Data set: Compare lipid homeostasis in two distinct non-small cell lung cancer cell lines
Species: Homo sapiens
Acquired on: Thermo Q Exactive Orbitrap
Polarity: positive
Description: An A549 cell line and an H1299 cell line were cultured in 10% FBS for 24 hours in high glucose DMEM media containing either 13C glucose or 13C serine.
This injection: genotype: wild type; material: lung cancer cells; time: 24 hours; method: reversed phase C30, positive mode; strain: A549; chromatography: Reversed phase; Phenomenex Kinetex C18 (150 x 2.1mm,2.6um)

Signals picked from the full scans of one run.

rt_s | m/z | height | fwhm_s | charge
1960 | 421.299 | 2.1e5 | 24 | -
1960 | 719.675 | 2.0e5 | 8 | -
1960 | 283.282 | 2.0e5 | 69 | -
1960 | 1022.837 | 1.9e5 | 6 | -
1960 | 859.685 | 3.4e5 | 70 | -
1960 | 673.529 | 3.0e5 | 56 | -
1960 | 724.730 | 2.5e5 | 21 | -
1960 | 609.593 | 2.4e5 | 37 | -
1960 | 260.157 | 2.0e5 | 82 | -
1961 | 732.546 | 3.2e5 | 14 | -
1961 | 356.228 | 2.8e5 | 52 | -
1961 | 330.163 | 2.5e5 | 37 | -
1962 | 659.628 | 4.7e5 | 10 | -
1962 | 648.649 | 4.6e5 | 18 | -
1962 | 548.928 | 2.2e5 | 13 | -
1963 | 553.501 | 2.4e5 | 13 | -
1963 | 812.706 | 2.4e5 | 12 | -
1963 | 720.511 | 2.3e5 | 27 | -
1964 | 555.251 | 2.4e5 | 8 | -
1965 | 791.735 | 3.4e5 | 23 | -
1965 | 695.644 | 3.3e5 | 36 | -
1965 | 773.691 | 3.0e5 | 29 | -
1965 | 651.666 | 2.9e5 | 14 | -
1965 | 461.193 | 2.4e5 | 67 | -
1966 | 642.602 | 9.8e5 | 106 | -
1966 | 764.678 | 3.4e5 | 17 | -
1966 | 996.914 | 3.3e5 | 69 | -
1966 | 1040.971 | 2.4e5 | 8 | -
1966 | 815.735 | 2.2e5 | 11 | -
1966 | 755.743 | 3.1e5 | 31 | -
1966 | 433.343 | 2.3e5 | 9 | -
1968 | 392.287 | 3.8e5 | 9 | -
1968 | 1015.920 | 3.5e5 | 94 | -
1968 | 772.693 | 2.7e5 | 17 | -
1969 | 473.159 | 4.1e5 | 71 | -
1969 | 481.443 | 3.2e5 | 11 | -
1969 | 801.726 | 3.0e5 | 45 | -
1969 | 802.703 | 2.8e5 | 35 | -
1969 | 722.526 | 2.5e5 | 9 | -
1969 | 479.392 | 2.2e5 | 17 | -
